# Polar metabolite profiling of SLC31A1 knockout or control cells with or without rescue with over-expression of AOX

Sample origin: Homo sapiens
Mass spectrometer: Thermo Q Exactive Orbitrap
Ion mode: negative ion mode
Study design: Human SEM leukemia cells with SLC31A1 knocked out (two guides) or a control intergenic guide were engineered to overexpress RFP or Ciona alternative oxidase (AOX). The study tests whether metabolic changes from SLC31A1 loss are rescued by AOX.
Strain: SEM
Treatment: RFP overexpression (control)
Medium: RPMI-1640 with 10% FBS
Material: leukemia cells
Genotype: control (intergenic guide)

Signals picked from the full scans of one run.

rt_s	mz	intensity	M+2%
664	206.031	1.5e5	-
664	119.035	1.0e5	-
664	201.004	1.0e5	-
664	237.025	9.6e4	-
664	177.041	8.6e4	-
664	239.060	8.0e4	-
664	127.040	7.3e4	-
664	175.017	6.7e4	-
664	571.080	6.6e4	-
666	303.084	4.1e5	-
666	72.993	3.5e5	-
666	197.996	2.4e5	-
666	433.063	1.9e5	-
666	368.978	1.8e5	-
666	78.959	1.7e5	-
666	337.011	1.5e5	-
666	303.017	1.4e5	-
666	285.073	1.3e5	-
666	245.994	1.3e5	-
666	262.026	1.1e5	-
666	161.026	1.0e5	-
666	421.042	8.8e4	-
666	205.036	8.8e4	-
666	159.066	7.9e4	-
666	525.054	7.2e4	-
666	319.012	7.0e4	-
666	481.064	6.8e4	-
666	506.088	6.7e4	-
667	149.009	7.3e5	-
667	246.991	5.6e5	-
667	172.958	1.1e5	-
667	239.004	9.5e4	-
667	319.068	8.2e4	-
667	280.961	7.5e4	-
669	336.010	5.2e5	-
669	291.017	4.1e5	-
669	135.025	4.0e5	-
669	263.022	3.8e5	-
669	343.032	3.8e5	-
669	365.018	1.8e5	-
669	395.064	1.5e5	-
669	286.920	1.2e5	-
669	295.031	1.1e5	-
669	231.052	9.3e4	-
669	404.028	9.2e4	-
669	135.045	8.8e4	-
669	322.046	7.4e4	-
669	183.103	7.2e4	-
670	610.037	1.0e5	-
670	184.986	1.2e5	-
670	290.021	9.7e4	-
670	165.067	9.1e4	-
670	166.055	7.2e4	-
672	91.022	6.0e5	-
672	265.057	3.0e5	-
672	235.046	2.0e5	-
672	127.999	1.3e5	-
672	177.041	9.2e4	-
672	112.012	8.8e4	-
672	425.073	8.0e4	-
672	152.036	7.6e4	-
672	134.025	6.9e4	-
672	541.086	6.9e4	-
673	291.053	1.9e5	-
673	168.981	9.1e4	-
673	189.021	8.9e4	-
673	441.090	8.7e4	-
673	340.061	8.1e4	-
673	154.048	7.4e4	-
675	365.037	2.3e5	-
675	197.979	1.9e5	-
677	197.995	2.7e5	-
677	197.977	2.3e5	-
677	441.070	2.3e5	-
677	482.047	1.2e5	-
677	241.036	1.1e5	-
677	129.039	7.9e4	-
677	475.056	6.9e4	-
678	285.026	7.5e5	-
678	424.043	6.7e5	-
678	483.044	4.8e5	-
678	337.023	4.0e5	-
678	193.036	3.7e5	-
678	426.070	3.4e5	-
678	495.044	1.3e5	-
678	439.054	1.3e5	-
678	371.539	1.2e5	-
678	523.074	1.1e5	-
678	179.020	9.7e4	-
678	135.072	9.7e4	-
678	643.120	8.6e4	-
678	353.054	8.4e4	-
678	84.009	7.4e4	-
678	100.986	7.4e4	-
678	441.000	6.9e4	-
678	533.059	6.8e4	-
680	99.009	8.8e5	-
680	439.034	2.4e5	-
680	417.052	2.0e5	-
680	744.088	1.2e5	-
